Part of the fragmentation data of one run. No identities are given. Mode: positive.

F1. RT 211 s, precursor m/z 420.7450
100.083:100 116.043:28 121.038:21 137.107:22 154.047:9 182.043:57 187.017:23 201.104:12 243.155:20 270.193:19 331.138:44 332.140:10 359.132:24 397.300:24

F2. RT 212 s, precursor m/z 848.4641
141.067:1 156.079:1 399.307:1 694.325:19 695.328:7 696.328:3 721.427:2 722.419:1 765.409:3 783.334:4 784.333:2 785.331:6 786.334:2 848.464:100

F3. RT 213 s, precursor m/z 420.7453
100.083:100 116.044:27 121.038:28 137.107:21 154.046:12 182.044:47 187.017:51 243.154:18 257.173:13 270.193:19 331.137:40 332.141:13 359.135:24 397.299:27

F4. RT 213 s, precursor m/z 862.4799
412.164:1 444.193:2 466.172:1 484.188:2 593.276:7 594.283:3 595.274:1 708.347:7 709.347:3 859.609:1 860.474:1 860.628:1 862.482:100

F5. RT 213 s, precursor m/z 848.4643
219.121:1 389.173:1 597.275:1 694.328:17 695.330:7 696.325:2 721.415:2 765.402:2 766.407:1 783.325:3 784.335:2 785.330:5 786.331:2 848.463:100

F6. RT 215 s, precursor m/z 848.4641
107.057:2 134.071:3 141.068:3 167.086:2 193.104:2 694.326:20 695.326:7 696.336:3 721.413:2 765.411:3 783.331:4 784.345:2 785.329:4 848.463:100

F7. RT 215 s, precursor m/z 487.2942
133.079:3 263.035:34 264.038:3 277.179:3 281.043:2 319.101:61 320.103:8 337.106:5 375.165:100 376.168:19 377.174:4 394.168:3 431.228:8

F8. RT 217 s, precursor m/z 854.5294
134.072:100 135.074:11 175.127:5 180.084:4 193.141:9 225.097:7 296.141:4 346.206:4 449.268:8 457.228:26 458.231:8 528.267:4 567.342:33 568.343:12

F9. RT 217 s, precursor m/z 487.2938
263.035:37 264.036:7 319.098:72 320.104:11 337.113:6 375.165:100 376.170:26 377.170:7 431.233:6 432.227:6

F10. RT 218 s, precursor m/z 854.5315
134.072:100 135.074:7 156.080:5 193.141:15 233.112:3 243.155:3 296.141:5 346.206:4 449.272:9 457.231:30 458.227:7 549.330:4 567.342:32 568.345:15

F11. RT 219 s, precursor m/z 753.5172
131.062:6 161.110:11 355.273:10 415.336:6 421.232:7 447.342:6 457.394:6 531.438:29 532.440:13 563.475:15 573.441:8 591.463:100 592.461:35 593.467:12

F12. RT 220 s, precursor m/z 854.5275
134.072:100 135.075:10 156.079:5 193.139:9 373.149:6 397.299:17 398.302:8 414.214:6 449.269:6 457.227:23 458.232:9 567.341:35 568.347:10 584.311:6

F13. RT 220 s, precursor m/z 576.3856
306.193:8 307.199:2 348.204:3 400.275:3 416.312:3 428.271:31 429.274:7 460.300:17 461.300:6 478.312:3 544.359:31 545.364:10 546.366:2 576.385:100

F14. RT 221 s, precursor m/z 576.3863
252.182:2 306.193:6 348.204:6 400.278:4 401.275:2 416.302:2 428.273:33 429.277:11 460.299:16 461.298:6 544.360:26 545.365:10 546.362:2 576.386:100

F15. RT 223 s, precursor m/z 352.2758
69.038:13 83.053:21 97.070:15 98.030:80 111.088:23 116.043:100 121.076:16 135.094:18 140.083:10 149.109:15 163.128:14 219.191:11 282.193:10 352.274:37

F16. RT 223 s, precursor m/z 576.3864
306.195:5 319.209:2 348.202:2 400.276:4 416.311:5 428.271:30 429.274:7 430.271:2 460.300:14 461.305:5 517.351:2 544.362:23 545.364:7 576.385:100

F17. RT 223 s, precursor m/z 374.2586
98.032:14 105.040:6 107.059:5 120.015:8 247.921:6 374.259:100

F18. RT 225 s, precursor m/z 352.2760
69.036:9 83.053:27 97.073:8 98.030:34 107.057:27 109.073:10 111.089:25 116.044:100 137.035:8 149.108:10 153.107:9 167.123:9 336.212:16 352.275:70

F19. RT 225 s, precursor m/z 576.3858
81.038:4 295.101:3 302.235:41 306.192:15 348.206:5 428.274:31 429.278:11 460.299:21 461.304:5 517.348:4 544.358:33 545.359:10 547.347:4 576.385:100

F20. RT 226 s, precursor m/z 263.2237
79.022:18 81.037:76 91.024:22 93.040:25 95.056:100 105.043:19 107.057:27 109.073:49 119.060:33 133.075:32 147.093:21 161.111:22 245.211:29 263.222:26

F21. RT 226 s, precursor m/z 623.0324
289.931:6 331.944:10 351.952:7 393.964:19 413.970:13 415.967:11 455.984:16 457.979:5 475.989:19 477.986:34 540.004:88 541.007:9 558.014:30 623.031:100

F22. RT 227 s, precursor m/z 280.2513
81.038:62 83.054:29 91.024:24 93.040:26 95.055:100 97.071:19 105.041:25 107.057:30 109.073:55 119.059:29 121.075:18 123.090:23 133.077:32 147.094:30

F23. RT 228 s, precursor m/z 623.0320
289.931:6 331.946:9 351.951:8 393.964:20 413.970:13 415.967:13 455.984:19 457.979:5 475.989:21 477.986:36 540.004:91 541.006:10 558.015:29 623.032:100

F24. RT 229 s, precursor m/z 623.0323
289.933:5 331.945:9 351.952:8 393.964:17 413.971:11 415.966:11 455.983:15 457.979:5 475.991:19 477.986:33 540.004:84 541.007:9 558.015:27 623.032:100

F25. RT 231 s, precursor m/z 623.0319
289.932:6 331.944:10 351.952:7 393.964:19 413.971:12 415.968:12 455.982:18 457.979:6 475.990:18 477.986:36 540.004:87 541.008:9 558.015:29 623.032:100

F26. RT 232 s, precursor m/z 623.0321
289.931:6 331.945:10 351.951:9 393.964:19 413.970:13 415.966:12 455.983:18 457.979:7 475.989:21 477.986:32 540.004:84 541.006:8 558.015:29 623.031:100

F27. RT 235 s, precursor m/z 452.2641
120.076:27 348.281:44 349.284:10 362.299:15 384.261:100 385.263:31 386.257:29 398.276:36 399.279:9 400.272:14 416.284:9 420.235:16 422.236:10 452.266:10

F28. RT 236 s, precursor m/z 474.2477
116.025:4 150.019:3 289.207:2 307.218:5 402.292:64 403.294:14 438.269:100 439.272:24 440.268:29 441.270:4

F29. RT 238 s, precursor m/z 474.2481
116.026:5 150.018:5 165.106:2 289.203:3 307.216:11 402.291:50 403.295:12 438.269:100 439.272:25 440.266:35 441.273:4

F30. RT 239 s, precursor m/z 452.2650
88.044:5 102.062:5 120.075:19 348.282:11 384.259:100 385.263:27 386.257:29 398.275:34 399.279:9 400.273:10 416.287:8 420.236:10 422.234:7 452.267:5

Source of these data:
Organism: Lyngbya sp.
Mass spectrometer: impact HD
Extract: dichloromethane-methanol (2:1)
Latitude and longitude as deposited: 4.27 S, 152.34 E
Material: cyanobacterial biomass
Setting: Papua New Guinea
Shrimp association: shrimp
Project: Moorena bouillonii extracts
Repository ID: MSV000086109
